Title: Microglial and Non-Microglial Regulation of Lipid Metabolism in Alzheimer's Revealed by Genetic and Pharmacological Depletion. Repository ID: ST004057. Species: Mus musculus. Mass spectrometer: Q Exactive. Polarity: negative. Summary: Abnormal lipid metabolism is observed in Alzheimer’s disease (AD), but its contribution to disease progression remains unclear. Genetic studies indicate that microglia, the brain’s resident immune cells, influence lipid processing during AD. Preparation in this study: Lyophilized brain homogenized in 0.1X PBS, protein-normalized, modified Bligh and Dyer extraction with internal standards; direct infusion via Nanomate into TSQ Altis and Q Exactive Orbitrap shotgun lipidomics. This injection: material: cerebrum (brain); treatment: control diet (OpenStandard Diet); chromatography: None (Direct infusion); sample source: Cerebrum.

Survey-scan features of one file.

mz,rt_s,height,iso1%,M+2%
655.550,208,7.5e4,-,-
812.444,208,7.5e4,-,-
690.943,208,7.4e4,-,-
821.544,208,7.4e4,-,-
599.319,208,7.4e4,-,-
975.919,208,7.1e4,-,-
854.495,208,7.1e4,-,-
808.664,208,7.0e4,-,-
725.936,208,7.0e4,-,-
610.450,208,7.0e4,-,-
623.466,208,6.8e4,-,-
647.463,208,6.8e4,-,-
856.508,208,6.7e4,-,-
733.413,208,6.5e4,-,-
569.308,208,6.5e4,-,-
973.122,208,6.5e4,-,-
841.499,208,6.3e4,55,-
782.495,208,6.2e4,-,-
809.612,208,6.1e4,-,-
876.620,208,6.1e4,-,-
729.455,208,5.9e4,-,-
960.933,208,5.8e4,-,-
974.827,208,5.8e4,-,-
607.471,208,5.7e4,-,-
660.551,208,5.6e4,-,-
991.915,208,5.6e4,-,-
700.415,208,5.3e4,-,-
593.492,208,5.2e4,-,-
639.461,208,5.2e4,-,-
596.470,208,5.1e4,-,-
790.936,208,5.1e4,-,-
913.580,208,5.1e4,-,-
575.945,208,4.9e4,-,-
856.928,208,4.5e4,-,-
719.398,208,4.4e4,-,-
571.289,208,4.4e4,-,-
655.420,208,4.4e4,-,-
859.931,208,4.3e4,-,-
567.533,208,4.2e4,-,-
583.471,208,4.0e4,-,-
615.375,208,4.0e4,-,-
836.941,208,3.9e4,-,-
712.483,208,3.6e4,-,-
718.402,208,3.5e4,-,-
907.532,208,3.4e4,-,-
708.435,208,2.5e5,38,29
918.832,208,2.4e5,-,-
904.616,208,2.2e5,59,-
906.632,208,2.2e5,48,-
726.542,208,1.7e5,45,-
863.563,208,1.7e5,-,-
692.940,208,1.4e5,-,-
806.495,208,1.3e5,46,-
808.511,208,1.3e5,-,-
772.526,208,1.3e5,-,-
559.951,208,1.3e5,-,-
748.986,208,1.3e5,-,-
814.559,208,1.2e5,-,-
769.500,208,1.2e5,-,-
958.918,208,1.1e5,-,-
709.368,208,1.1e5,39,-
703.192,208,1.1e5,32,-
820.510,208,1.1e5,230,-
842.588,208,1.1e5,-,-
886.603,208,1.0e5,52,-
875.927,208,1.0e5,-,-
804.515,208,1.0e5,67,-
862.604,208,1.0e5,-,-
775.933,208,9.9e4,42,-
735.476,208,9.8e4,98,-
794.545,208,9.7e4,43,-
759.938,208,9.3e4,66,-
578.273,208,9.2e4,-,-
716.521,208,9.1e4,-,-
728.557,208,8.6e4,48,85
938.830,208,8.4e4,-,-
720.857,208,8.2e4,-,-
659.548,208,8.2e4,-,-
795.441,208,8.1e4,-,-
665.438,208,8.1e4,-,-
892.615,208,8.1e4,-,-
784.547,208,8.0e4,-,-
776.507,208,7.3e4,-,-
573.328,208,7.3e4,-,-
726.499,208,7.2e4,102,-
651.133,208,7.0e4,-,-
620.919,208,6.9e4,-,-
747.477,208,6.9e4,141,-
821.515,208,6.4e4,-,-
751.503,208,6.2e4,-,-
802.557,208,6.1e4,-,-
784.986,208,5.9e4,-,-
861.547,208,5.8e4,64,-
626.949,208,5.6e4,-,-
721.499,208,5.5e4,-,-
794.567,208,5.3e4,-,-
679.359,208,5.3e4,-,-
734.970,208,5.2e4,-,-
758.531,208,5.2e4,-,-
713.492,208,5.1e4,-,-
788.972,208,5.0e4,-,-
970.936,208,4.9e4,-,-
729.542,208,4.7e4,-,-
800.542,208,4.7e4,-,-
557.334,208,4.6e4,-,-
739.380,208,4.4e4,-,-
691.526,208,4.4e4,-,-
587.344,208,4.3e4,-,-
850.521,208,4.2e4,-,-
759.977,208,4.2e4,-,-
710.468,208,4.2e4,-,-
684.943,208,4.2e4,-,-
683.499,208,4.0e4,-,-
563.119,208,4.0e4,-,-
793.435,208,3.5e4,-,-
567.949,208,3.2e4,-,-
941.802,209,1.0e5,-,-
744.552,209,8.3e4,-,-
611.094,209,5.5e4,-,-
565.518,209,4.9e4,-,-
758.495,209,4.6e4,-,-
643.445,209,4.5e4,-,-
830.590,209,2.8e4,-,-
605.455,211,3.4e4,-,-
565.437,211,2.6e5,-,-
749.492,211,1.1e5,-,-
972.831,211,1.0e5,-,-
739.001,211,8.9e4,-,-
821.514,211,5.4e4,-,-
752.847,211,5.1e4,-,-
870.943,211,4.8e4,-,-
584.949,211,4.0e4,-,-
568.437,211,3.8e4,-,-
563.301,211,3.7e4,-,-
664.346,211,3.6e4,-,-
890.929,211,3.3e4,-,-
720.516,211,3.1e4,-,-
575.465,211,3.1e4,-,-
603.439,211,2.7e4,-,-
796.510,211,2.6e4,-,-
776.434,211,2.4e4,-,-
669.456,211,1.9e4,-,-
659.383,212,2.7e5,-,-
887.476,212,2.6e5,-,-
574.313,212,2.6e5,14,-
688.390,212,1.9e5,-,-
620.417,212,1.7e5,-,-
609.947,212,1.6e5,-,-
736.483,212,1.1e5,-,-
724.986,212,9.2e4,67,-
663.422,212,8.3e4,47,-
723.476,212,6.0e4,75,-
560.453,212,5.9e4,-,-
722.339,212,5.9e4,-,-
809.935,212,5.6e4,-,-
592.479,212,5.2e4,-,-
614.462,212,5.1e4,-,-
790.936,212,5.1e4,-,-
854.495,212,4.8e4,-,-
783.436,212,4.5e4,-,-
655.308,212,4.4e4,-,-
624.952,212,4.4e4,-,-
562.518,212,4.0e4,-,-
981.842,212,3.9e4,-,-
685.515,212,3.8e4,-,-
926.424,212,3.8e4,-,-
733.483,212,3.8e4,-,-
968.941,212,3.7e4,-,-
617.355,212,3.7e4,-,-
758.932,212,3.4e4,-,-
968.845,212,3.3e4,-,-
593.448,212,3.1e4,-,-
815.419,212,3.1e4,-,-
601.360,212,3.0e4,-,-
784.511,212,2.9e4,-,-
594.288,212,2.9e4,-,-
652.137,212,2.8e4,-,-
662.338,212,2.6e4,-,-
843.432,212,2.5e4,-,-
938.807,212,2.3e4,-,-
773.398,212,2.3e4,-,-
774.497,213,3.8e4,-,-
677.849,213,2.8e4,-,-
637.445,213,2.3e4,-,-
776.940,213,2.7e4,-,-
655.456,214,1.7e4,-,-
925.923,214,6.9e4,-,-
941.918,214,4.4e4,-,-
667.942,214,4.0e4,-,-
876.933,214,3.9e4,-,-
850.927,214,1.7e4,-,-
749.407,214,1.7e4,-,-
590.950,215,3.4e4,-,-
613.301,215,3.3e4,-,-
708.934,215,3.2e4,-,-
675.399,215,2.9e4,-,-
717.939,215,2.9e4,-,-
785.551,215,2.7e4,-,-
743.439,215,2.5e4,-,-
768.528,215,2.3e4,-,-
